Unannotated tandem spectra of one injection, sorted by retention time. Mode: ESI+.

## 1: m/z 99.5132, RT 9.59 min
74.935;14 / 88.004;36 / 97.010;73 / 97.499;18 / 99.512;100

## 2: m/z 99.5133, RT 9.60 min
79.998;24 / 88.005;100 / 88.072;38 / 89.003;20 / 97.011;85

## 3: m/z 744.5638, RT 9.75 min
84.089;6 / 126.051;6 / 126.138;8 / 184.076;18 / 204.083;5 / 264.280;10 / 310.303;7 / 369.355;8 / 603.488;12 / 603.535;100 / 604.515;13 / 604.549;16 / 605.549;11 / 668.180;5 / 741.967;6 / 742.565;6 / 742.814;7 / 744.559;48

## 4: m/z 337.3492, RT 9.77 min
86.092;8 / 95.087;5 / 111.120;4 / 138.911;4 / 184.072;2 / 237.259;2 / 239.066;5 / 267.267;4 / 268.276;2 / 295.874;5 / 302.016;3 / 313.905;2 / 319.241;6 / 319.319;6 / 324.253;5 / 330.948;4 / 335.819;4 / 337.346;100

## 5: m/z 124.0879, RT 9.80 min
115.965;8 / 124.089;100

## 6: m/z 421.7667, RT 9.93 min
80.950;18 / 85.099;18 / 127.146;25 / 131.001;19 / 143.000;22 / 157.019;24 / 170.998;22 / 184.072;49 / 189.007;20 / 203.023;22 / 207.067;20 / 209.083;22 / 337.175;100 / 338.175;29 / 339.164;58 / 340.167;21 / 369.220;19 / 421.770;29

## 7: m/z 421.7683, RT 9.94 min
85.103;39 / 149.025;22 / 151.070;18 / 163.016;38 / 167.038;18 / 184.073;19 / 189.006;19 / 205.022;21 / 229.077;18 / 255.084;22 / 275.170;22 / 307.075;19 / 337.170;100 / 338.165;21 / 339.157;29 / 352.178;25 / 392.237;18 / 421.764;22

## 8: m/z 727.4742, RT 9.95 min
87.044;9 / 125.004;4 / 175.136;3 / 184.074;38 / 204.135;3 / 342.757;4 / 359.206;5 / 417.244;4 / 611.193;3 / 681.477;4 / 681.985;4 / 704.472;14 / 704.974;10 / 705.459;3 / 724.848;3 / 724.995;26 / 725.499;13 / 727.474;100

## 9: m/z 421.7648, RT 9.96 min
85.102;30 / 115.968;16 / 127.150;58 / 149.023;45 / 157.017;22 / 176.981;20 / 183.021;20 / 184.071;43 / 189.005;16 / 203.012;21 / 215.054;16 / 335.165;19 / 337.169;100 / 338.176;31 / 340.178;20 / 392.213;16 / 395.240;23 / 400.739;18

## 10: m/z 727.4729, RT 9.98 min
87.046;13 / 184.074;19 / 264.318;3 / 281.057;3 / 287.171;3 / 313.197;3 / 383.264;3 / 441.305;4 / 533.678;3 / 640.431;3 / 696.703;3 / 704.503;4 / 707.461;3 / 718.663;4 / 724.993;28 / 725.492;19 / 725.875;4 / 727.476;100

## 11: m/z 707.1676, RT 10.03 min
87.044;24 / 108.090;17 / 117.093;22 / 184.076;29 / 218.154;9 / 226.060;11 / 261.177;9 / 278.953;8 / 285.008;9 / 287.009;11 / 298.082;9 / 299.059;19 / 371.105;16 / 373.093;17 / 373.118;10 / 430.090;12 / 447.122;14 / 707.175;100

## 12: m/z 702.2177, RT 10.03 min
175.135;19 / 184.074;100 / 223.065;35 / 225.045;27 / 285.023;35 / 286.012;19 / 297.085;24 / 299.068;19 / 355.066;55 / 359.027;26 / 371.107;46 / 372.105;36 / 373.100;21 / 429.093;23 / 445.134;29 / 698.456;53 / 698.961;87 / 699.451;44

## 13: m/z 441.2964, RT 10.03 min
87.046;15 / 163.000;7 / 169.013;7 / 183.020;8 / 184.070;8 / 202.003;7 / 229.033;10 / 250.759;10 / 266.942;10 / 284.816;9 / 309.201;12 / 315.163;17 / 337.167;15 / 339.170;14 / 423.261;9 / 434.858;9 / 439.301;12 / 441.300;100

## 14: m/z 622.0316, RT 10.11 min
78.091;10 / 82.952;10 / 166.128;8 / 184.894;8 / 190.882;9 / 190.906;10 / 209.021;8 / 222.097;9 / 284.811;8 / 288.936;8 / 411.335;8 / 413.972;8 / 444.317;10 / 469.313;15 / 618.319;10 / 619.380;24 / 620.373;45 / 622.028;100

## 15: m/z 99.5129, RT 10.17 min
88.007;36 / 89.009;48 / 92.952;32 / 96.948;38 / 97.009;100 / 98.010;78

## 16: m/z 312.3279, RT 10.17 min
80.948;11 / 84.080;7 / 141.124;9 / 161.968;7 / 236.166;9 / 244.841;4 / 260.272;5 / 310.148;14 / 310.279;7 / 312.329;100

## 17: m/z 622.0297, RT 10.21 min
118.094;11 / 157.122;10 / 217.045;11 / 287.948;14 / 350.808;10 / 378.870;17 / 393.963;11 / 443.711;11 / 479.000;11 / 540.035;9 / 551.439;10 / 558.021;13 / 590.717;10 / 603.500;12 / 618.925;12 / 619.369;42 / 620.370;19 / 622.033;100

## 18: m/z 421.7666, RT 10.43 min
90.978;22 / 149.021;100 / 162.053;20 / 171.017;19 / 184.070;37 / 184.999;23 / 189.008;34 / 203.018;22 / 207.073;19 / 216.051;19 / 275.161;31 / 334.169;26 / 337.162;29 / 337.181;36 / 339.165;24 / 355.228;26 / 384.717;27 / 419.386;22

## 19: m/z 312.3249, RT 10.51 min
82.946;4 / 83.074;7 / 86.097;7 / 97.103;9 / 143.960;6 / 152.111;5 / 184.885;6 / 255.210;7 / 268.306;9 / 312.325;100

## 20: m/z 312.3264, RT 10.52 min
149.068;7 / 162.912;12 / 164.196;4 / 238.113;5 / 270.283;13 / 271.159;7 / 294.306;10 / 310.249;7 / 312.326;100

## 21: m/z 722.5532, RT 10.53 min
87.039;3 / 166.050;3 / 184.074;16 / 184.893;2 / 242.287;3 / 319.148;2 / 330.288;3 / 361.269;3 / 374.742;3 / 557.529;3 / 560.511;3 / 589.438;3 / 719.513;5 / 719.591;4 / 720.207;3 / 720.450;4 / 720.493;3 / 722.555;100

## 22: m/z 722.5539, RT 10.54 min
82.935;4 / 158.025;4 / 184.077;24 / 193.918;5 / 266.271;6 / 379.233;5 / 586.476;4 / 626.719;4 / 644.964;4 / 686.153;4 / 690.481;4 / 712.961;5 / 719.477;5 / 719.564;4 / 719.602;4 / 720.529;5 / 720.990;6 / 722.553;100

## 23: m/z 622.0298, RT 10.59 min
86.090;9 / 177.004;10 / 184.891;10 / 190.899;25 / 200.864;12 / 202.984;13 / 203.125;11 / 208.913;13 / 232.948;11 / 282.281;10 / 454.719;10 / 477.986;12 / 536.664;9 / 589.207;12 / 619.364;44 / 619.521;20 / 620.371;38 / 622.032;100

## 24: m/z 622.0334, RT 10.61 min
87.044;9 / 101.098;6 / 117.079;7 / 126.095;6 / 207.101;6 / 224.972;5 / 284.790;6 / 336.958;8 / 393.950;5 / 395.965;5 / 444.991;6 / 506.663;6 / 521.579;8 / 573.370;12 / 619.309;6 / 619.370;66 / 620.365;7 / 622.032;100

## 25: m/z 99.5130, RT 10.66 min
88.006;33 / 92.946;25 / 97.010;100 / 98.011;71

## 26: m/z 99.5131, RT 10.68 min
88.506;11 / 89.505;8 / 97.010;100 / 97.064;8 / 97.510;9 / 99.512;80

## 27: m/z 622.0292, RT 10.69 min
87.044;17 / 88.051;9 / 182.973;13 / 190.901;10 / 190.995;9 / 203.127;12 / 233.974;10 / 256.839;10 / 284.815;12 / 288.933;10 / 304.907;10 / 332.991;12 / 455.982;12 / 533.276;11 / 607.871;10 / 619.363;47 / 620.372;24 / 622.024;100

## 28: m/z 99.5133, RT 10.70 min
88.002;44 / 97.011;100 / 98.012;25

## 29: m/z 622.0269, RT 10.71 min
160.972;11 / 165.165;10 / 190.907;17 / 202.008;12 / 240.977;12 / 267.945;11 / 321.064;11 / 391.980;10 / 413.974;20 / 457.701;9 / 539.921;10 / 540.010;11 / 573.353;11 / 619.306;16 / 619.366;50 / 620.370;27 / 620.410;12 / 622.026;100

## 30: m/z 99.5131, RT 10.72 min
92.951;12 / 97.010;100 / 97.514;22 / 99.515;59

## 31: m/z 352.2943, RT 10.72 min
95.086;7 / 125.001;30 / 159.113;11 / 184.010;10 / 184.076;100 / 191.034;9 / 208.104;9 / 264.268;68 / 265.268;20 / 269.072;8 / 282.842;14 / 301.249;14 / 312.726;8 / 314.756;10 / 329.140;9 / 343.289;56 / 343.783;12 / 346.972;9

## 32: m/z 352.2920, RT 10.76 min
86.099;7 / 117.082;10 / 124.122;9 / 125.004;9 / 167.019;9 / 172.057;7 / 184.074;100 / 194.187;7 / 239.240;7 / 264.226;5 / 264.270;90 / 265.262;9 / 343.283;22 / 343.792;6 / 344.793;7 / 350.180;8 / 350.296;7 / 352.289;7

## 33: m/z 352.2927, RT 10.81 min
109.107;9 / 113.135;6 / 118.969;7 / 125.000;5 / 135.125;8 / 166.056;6 / 184.073;100 / 185.073;9 / 219.072;5 / 239.232;5 / 256.258;6 / 264.270;90 / 265.278;18 / 266.276;5 / 343.189;5 / 343.288;36 / 343.786;18 / 344.293;12

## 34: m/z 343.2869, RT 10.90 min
86.090;7 / 184.072;100 / 216.923;7 / 264.267;20 / 265.283;14 / 275.069;7 / 279.957;7 / 280.838;6 / 288.176;6 / 295.886;9 / 298.908;5 / 299.148;7 / 300.068;6 / 328.822;9 / 341.232;24 / 341.672;4

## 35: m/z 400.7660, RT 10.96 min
80.950;10 / 166.057;10 / 184.076;100 / 258.128;13 / 323.689;10 / 371.243;25 / 380.249;58 / 380.756;45 / 381.252;13 / 381.750;14 / 387.758;14 / 389.259;72 / 389.761;61 / 390.256;28 / 390.752;10 / 392.801;12 / 399.244;18 / 400.765;23

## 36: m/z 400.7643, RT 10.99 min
86.095;15 / 115.964;13 / 171.016;16 / 184.072;100 / 190.900;15 / 210.057;16 / 287.015;13 / 293.153;19 / 294.161;20 / 295.178;13 / 355.913;15 / 372.262;17 / 380.770;15 / 381.254;25 / 389.257;57 / 389.758;20 / 390.249;16 / 390.758;22

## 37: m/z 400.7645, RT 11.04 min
123.059;16 / 124.998;12 / 184.073;80 / 189.043;13 / 214.073;12 / 270.015;16 / 353.977;13 / 371.265;19 / 374.279;14 / 380.255;12 / 381.238;14 / 381.263;12 / 382.259;19 / 389.263;100 / 389.756;16 / 391.253;14 / 394.253;14 / 399.202;16

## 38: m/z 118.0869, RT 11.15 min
116.973;16 / 117.962;27 / 117.985;4 / 118.087;100

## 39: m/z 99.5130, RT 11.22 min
87.077;9 / 88.003;23 / 92.946;9 / 97.008;100

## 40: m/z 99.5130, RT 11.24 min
88.006;42 / 89.005;15 / 97.011;100 / 98.008;18

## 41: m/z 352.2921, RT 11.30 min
81.069;6 / 184.073;100 / 185.068;5 / 218.927;7 / 221.224;6 / 239.221;9 / 247.243;13 / 252.051;8 / 256.260;6 / 264.272;67 / 265.269;12 / 301.236;8 / 315.759;14 / 329.760;6 / 343.264;5 / 343.294;20 / 343.793;9 / 350.280;8

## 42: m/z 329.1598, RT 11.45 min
90.973;8 / 117.957;16 / 124.089;10 / 162.906;8 / 213.152;13 / 236.897;9 / 240.868;10 / 258.970;13 / 261.722;7 / 262.894;16 / 263.868;9 / 263.896;38 / 264.885;7 / 288.910;19 / 290.902;8 / 315.153;8 / 327.250;9 / 329.159;100

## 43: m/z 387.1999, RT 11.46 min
140.070;8 / 143.012;7 / 184.892;10 / 190.857;6 / 190.904;7 / 197.077;6 / 216.920;6 / 218.122;8 / 283.150;7 / 339.345;19 / 340.349;9 / 341.200;7 / 344.781;8 / 347.173;6 / 368.338;6 / 385.015;6 / 385.258;42 / 387.199;100

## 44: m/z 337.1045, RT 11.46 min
80.948;24 / 100.048;12 / 112.088;9 / 174.981;13 / 191.136;13 / 195.097;9 / 223.104;9 / 236.876;5 / 291.119;10 / 301.228;11 / 308.896;11 / 334.096;17 / 335.131;6 / 335.226;24 / 337.104;100

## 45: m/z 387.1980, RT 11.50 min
95.049;5 / 161.975;5 / 162.905;5 / 181.123;5 / 186.019;5 / 238.263;6 / 254.199;6 / 260.073;6 / 283.159;8 / 340.286;5 / 341.141;5 / 341.201;11 / 359.191;6 / 385.119;5 / 385.233;11 / 385.262;23 / 385.294;11 / 387.201;100

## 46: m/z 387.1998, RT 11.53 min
80.949;18 / 143.963;9 / 161.970;8 / 181.065;9 / 183.082;8 / 229.011;7 / 256.107;9 / 276.873;9 / 284.818;7 / 320.998;8 / 339.354;7 / 379.789;9 / 380.823;11 / 381.837;8 / 383.779;8 / 385.176;8 / 385.255;58 / 387.201;100

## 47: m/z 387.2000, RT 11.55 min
154.993;8 / 196.963;7 / 197.900;7 / 236.910;7 / 244.839;7 / 251.123;7 / 261.127;9 / 295.196;9 / 298.061;7 / 300.748;7 / 335.928;7 / 341.200;9 / 343.240;7 / 346.823;8 / 363.817;7 / 385.257;17 / 385.292;7 / 387.197;100

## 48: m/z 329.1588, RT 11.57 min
121.104;9 / 125.088;12 / 176.954;7 / 180.919;7 / 187.853;12 / 214.951;9 / 218.884;12 / 230.894;10 / 232.892;8 / 235.897;16 / 245.893;8 / 262.897;17 / 263.892;33 / 264.893;17 / 281.906;17 / 293.182;10 / 307.188;10 / 329.161;100

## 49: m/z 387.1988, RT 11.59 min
80.949;6 / 107.967;5 / 130.049;6 / 217.948;6 / 236.897;5 / 241.019;6 / 261.152;7 / 267.135;9 / 283.172;10 / 283.268;6 / 286.316;10 / 294.276;7 / 330.815;8 / 341.195;14 / 343.214;9 / 385.257;39 / 385.298;11 / 387.198;100

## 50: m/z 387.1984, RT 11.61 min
127.126;11 / 156.153;11 / 213.075;5 / 233.947;6 / 248.947;10 / 257.154;8 / 262.943;7 / 282.808;7 / 284.814;15 / 304.312;9 / 322.282;6 / 341.181;10 / 341.210;11 / 342.201;7 / 342.770;16 / 381.852;8 / 385.257;71 / 387.198;100

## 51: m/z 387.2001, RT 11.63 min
80.940;10 / 82.945;13 / 159.990;7 / 183.134;6 / 203.042;9 / 255.213;6 / 257.003;5 / 280.988;6 / 284.813;8 / 284.964;7 / 323.115;9 / 327.084;11 / 339.359;6 / 341.197;24 / 349.348;8 / 367.270;6 / 385.257;52 / 387.202;100

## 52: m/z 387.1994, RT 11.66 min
80.948;20 / 115.965;6 / 190.900;10 / 191.004;7 / 198.862;5 / 220.018;11 / 220.062;6 / 220.844;10 / 222.865;5 / 278.031;10 / 338.325;10 / 341.191;16 / 345.796;7 / 379.825;6 / 385.148;8 / 385.203;6 / 385.263;49 / 387.200;100

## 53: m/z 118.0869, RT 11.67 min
92.946;4 / 118.087;100

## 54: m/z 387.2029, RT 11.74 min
140.069;9 / 147.109;9 / 167.045;12 / 181.023;10 / 181.983;12 / 184.895;10 / 191.036;12 / 208.945;10 / 227.170;12 / 273.965;10 / 341.187;19 / 342.780;10 / 362.802;10 / 362.829;22 / 385.047;12 / 385.211;24 / 385.255;61 / 387.198;100

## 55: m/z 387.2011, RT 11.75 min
80.949;9 / 82.950;9 / 140.904;12 / 184.888;13 / 217.133;8 / 217.157;9 / 218.856;8 / 229.109;10 / 233.973;9 / 239.244;11 / 339.351;8 / 341.202;20 / 341.793;9 / 342.197;9 / 364.820;11 / 385.211;13 / 385.258;47 / 387.199;100

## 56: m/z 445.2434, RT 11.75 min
80.947;13 / 107.966;7 / 127.035;9 / 140.070;6 / 162.904;6 / 184.876;6 / 221.979;6 / 245.023;6 / 279.156;6 / 284.801;11 / 342.176;6 / 380.814;7 / 397.197;6 / 427.385;8 / 432.310;6 / 443.309;7 / 443.344;13 / 445.242;100

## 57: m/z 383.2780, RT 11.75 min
80.947;16 / 93.071;14 / 133.102;13 / 133.974;14 / 137.135;14 / 145.084;10 / 145.100;10 / 215.183;12 / 223.879;6 / 307.082;9 / 311.174;17 / 314.083;7 / 315.016;12 / 338.315;10 / 338.346;11 / 342.874;11 / 348.683;15 / 383.278;100

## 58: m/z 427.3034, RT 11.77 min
90.972;7 / 91.980;7 / 93.065;8 / 107.968;10 / 148.896;12 / 152.116;10 / 165.092;10 / 190.900;13 / 201.080;8 / 216.971;8 / 295.804;8 / 358.913;8 / 361.768;7 / 375.980;9 / 401.868;8 / 425.276;8 / 425.462;8 / 427.302;100

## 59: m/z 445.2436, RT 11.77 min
80.946;9 / 135.006;7 / 165.091;10 / 167.003;7 / 181.035;7 / 188.900;8 / 209.151;8 / 277.092;9 / 300.811;8 / 306.897;7 / 325.807;7 / 336.654;12 / 342.185;8 / 400.681;7 / 409.138;8 / 419.974;8 / 443.341;41 / 445.237;100

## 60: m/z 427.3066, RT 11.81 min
163.006;14 / 165.088;8 / 177.115;16 / 180.106;10 / 184.892;8 / 190.902;8 / 200.206;11 / 202.941;11 / 258.716;8 / 259.080;9 / 338.203;12 / 342.215;8 / 366.348;8 / 383.304;10 / 408.360;9 / 410.300;8 / 425.467;9 / 427.305;100

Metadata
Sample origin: Mus musculus
Mass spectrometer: Bruker impact HD (Q-TOF)
Preparation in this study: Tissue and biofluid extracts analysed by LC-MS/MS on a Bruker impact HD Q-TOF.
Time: embryonic day 17.5
Treatment: poly(I:C) (maternal immune stimulation)
Material: serum
Data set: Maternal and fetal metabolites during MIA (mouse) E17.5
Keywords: Microbiome, pregnancy, fetomaternal
MassIVE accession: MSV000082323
